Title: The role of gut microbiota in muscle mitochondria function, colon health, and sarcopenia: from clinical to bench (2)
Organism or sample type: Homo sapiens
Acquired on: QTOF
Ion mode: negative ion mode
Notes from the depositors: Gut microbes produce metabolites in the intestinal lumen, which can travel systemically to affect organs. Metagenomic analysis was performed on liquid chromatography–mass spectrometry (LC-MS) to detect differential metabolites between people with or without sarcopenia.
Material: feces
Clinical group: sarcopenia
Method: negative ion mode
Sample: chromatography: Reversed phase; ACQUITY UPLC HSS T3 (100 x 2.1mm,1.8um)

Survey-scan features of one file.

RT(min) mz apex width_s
0.78 266.004 3.2e2 2
0.79 510.933 1.1e3 2
0.79 402.999 1.0e3 2
0.79 674.937 9.2e2 2
0.79 170.044 8.6e2 5
0.79 516.949 8.2e2 2
0.79 658.963 7.2e2 2
0.79 500.976 6.6e2 2
0.79 578.957 5.3e2 2
0.79 243.075 5.3e2 2
0.79 238.993 1.1e3 2
0.79 305.022 9.3e2 2
0.79 187.010 7.3e2 4
0.79 300.047 5.8e2 2
0.79 352.945 4.4e2 3
0.79 227.064 4.0e2 7
0.79 393.892 2.9e2 5
0.80 154.062 1.1e3 4
0.80 196.059 6.7e2 2
0.80 256.091 6.2e2 4
0.80 149.102 5.7e2 2
0.80 184.059 5.5e2 2
0.80 272.045 4.1e2 2
0.80 356.061 3.6e2 2
0.80 285.082 3.5e2 3
0.81 198.075 1.1e3 3
0.81 244.166 8.8e2 3
0.81 223.138 7.7e2 2
0.81 83.014 5.7e2 5
0.81 242.114 5.4e2 4
0.81 280.103 4.3e2 2
0.81 214.049 4.2e2 8
0.82 299.134 9.9e2 3
0.82 229.082 8.1e2 3
0.82 142.051 7.6e2 4
0.82 253.093 7.2e2 2
0.82 341.108 6.5e2 5
0.82 193.072 6.4e2 3
0.82 181.071 5.5e2 7
0.82 189.088 3.8e2 4
